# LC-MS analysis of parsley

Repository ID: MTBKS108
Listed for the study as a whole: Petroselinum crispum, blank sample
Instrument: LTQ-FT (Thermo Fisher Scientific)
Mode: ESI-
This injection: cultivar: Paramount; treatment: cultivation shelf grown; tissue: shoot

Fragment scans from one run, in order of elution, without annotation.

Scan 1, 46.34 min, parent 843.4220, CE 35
826.4874 39
825.5123 100
813.6520 5
807.5632 4
799.5454 2
789.5720 1
784.2823 1
783.4255 2
782.6503 1
781.5331 7
764.5772 2
763.5282 4
756.3682 1
725.7368 1
708.7935 1
707.4562 2
681.4212 1
668.5653 7
667.4911 29
666.7017 10
665.4328 20
650.4960 2
649.3821 4
619.4143 2
601.3146 2
567.4988 1
506.5410 6
505.3500 18
487.5282 2
343.3367 3
336.2276 1
335.2225 2

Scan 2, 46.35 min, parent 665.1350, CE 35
648.4678 17
647.4325 81
630.4428 7
629.3931 26
622.4235 3
621.5297 9
612.5769 5
606.7684 5
606.1425 8
605.5353 9
603.9838 6
603.3248 11
588.5901 11
587.1944 4
586.5865 4
585.3419 4
578.5165 3
542.2398 8
535.1714 4
534.3557 4
533.1897 20
524.1875 10
508.4615 3
507.3637 4
504.8110 7
490.3098 34
489.3740 100
488.7343 10
477.3373 6
470.2598 3
456.2769 3
446.1126 3
428.2360 4
427.2339 3
285.1451 3
229.2151 5

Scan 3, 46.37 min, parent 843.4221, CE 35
826.5711 43
825.4990 100
814.5362 1
813.5377 6
810.9444 1
808.6880 3
807.5607 5
783.3911 4
782.6354 4
781.5313 6
763.5500 2
731.3105 1
726.6908 1
707.5950 3
681.5358 2
668.5367 13
667.5022 40
666.6313 9
665.4380 15
649.4387 2
619.3542 2
583.5332 1
506.5229 4
505.5274 21
343.3739 4
335.0420 4

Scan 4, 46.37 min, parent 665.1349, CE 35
648.5447 42
647.3938 60
630.6310 12
629.3885 14
622.1699 31
619.2990 3
606.4616 6
605.1907 3
604.3842 13
603.5612 6
593.1118 4
587.2808 5
559.5412 4
535.2717 9
534.3347 5
533.4465 14
526.4539 3
524.6021 4
507.5801 10
504.5187 3
503.3601 5
494.4140 3
490.3815 35
489.4469 100
488.4976 8
486.0646 3
472.3707 4
471.4755 8
470.3719 5
411.3231 4
396.4361 3
359.3939 4
316.2562 4
310.1441 3
300.0502 3
283.9080 11

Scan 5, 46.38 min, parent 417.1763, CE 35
403.0300 68
402.1097 39
399.2884 7
385.2797 19
373.3101 49
370.3338 29
343.1718 86
308.3325 45
295.3339 65
285.1297 21
265.3210 20
209.1058 37
207.0640 12
195.1303 19
177.1008 100
157.1622 21

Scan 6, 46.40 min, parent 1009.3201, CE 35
991.3384 3
990.5300 3
986.5928 3
973.4846 7
972.4342 3
971.6879 3
965.3937 23
964.3694 10
946.1475 2
847.5369 2
846.7445 1
833.3442 15
832.3010 3
822.6241 2
797.4509 4
796.5757 2
795.4052 3
772.4912 2
759.6985 1
674.4807 1
648.3895 1
639.3136 1
633.6112 1
595.3944 3
594.1589 7
593.2280 100
539.1705 1
485.2913 1
480.5400 1
476.4960 2
371.0432 1
299.1221 6
284.0065 3

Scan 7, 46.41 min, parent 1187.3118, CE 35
1171.0995 8
1170.4272 25
1157.9800 23
1128.4705 15
1057.5540 4
1052.8660 18
1017.1218 18
975.4357 11
948.4812 12
917.4808 8
852.4768 11
829.5929 6
781.5270 11
643.6460 12
594.1184 100
592.9712 80

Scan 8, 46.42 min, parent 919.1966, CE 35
901.7071 4
900.4708 4
896.5324 7
889.1940 2
884.6972 2
875.4474 3
874.4385 28
865.3874 2
864.5327 1
839.7537 2
832.3965 1
828.3915 1
811.6082 2
747.1063 2
743.4267 100
681.5449 2
666.3755 2
658.6296 3
651.4531 1
647.3125 2
646.1115 1
633.4777 1
628.1400 1
619.6255 2
594.3451 2
593.2260 10
563.0906 3
441.0657 4
325.2278 14

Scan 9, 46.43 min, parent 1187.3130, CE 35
1173.1318 25
1170.4199 9
1158.5634 11
1145.7146 20
1127.6975 8
1126.5842 7
1091.9288 5
1060.4900 4
1056.3833 19
1045.7021 3
1013.6200 3
1012.4430 5
1003.7469 2
974.6274 7
957.5157 10
887.9554 2
774.9802 6
644.4701 16
623.5212 12
617.5127 14
595.2145 4
594.2867 100
593.2844 57
562.9424 14

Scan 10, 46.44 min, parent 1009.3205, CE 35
990.3280 1
973.4377 11
971.5159 3
965.3367 14
964.3345 4
894.7014 1
887.5630 2
885.6865 2
847.3571 1
835.9233 2
833.2830 9
832.4099 3
831.3639 1
816.2622 1
801.3400 3
797.3564 2
795.2367 1
640.2594 2
594.2637 7
593.2025 100
558.6240 1
299.1422 5
284.1542 2

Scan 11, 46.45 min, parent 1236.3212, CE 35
1218.6968 20
1205.2997 23
1157.6565 16
1112.5637 15
1079.4569 27
1073.1718 28
1045.9310 7
987.5270 8
960.3306 28
921.4878 15
865.6072 5
843.8972 15
831.6763 39
716.9733 4
703.7068 7
657.3140 13
642.1434 100
594.3709 7
589.0983 6
547.7368 20
407.0762 10
364.1142 8

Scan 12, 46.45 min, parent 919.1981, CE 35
912.2700 2
901.5605 11
900.4973 4
875.2256 7
874.3414 17
873.3532 2
857.2462 2
849.4389 1
834.2775 2
799.3295 1
774.4806 1
757.4349 2
743.5452 100
730.6791 2
725.5058 1
688.3126 1
685.4565 1
593.3922 5
477.2848 1
426.3186 4
380.6969 1
325.1158 14
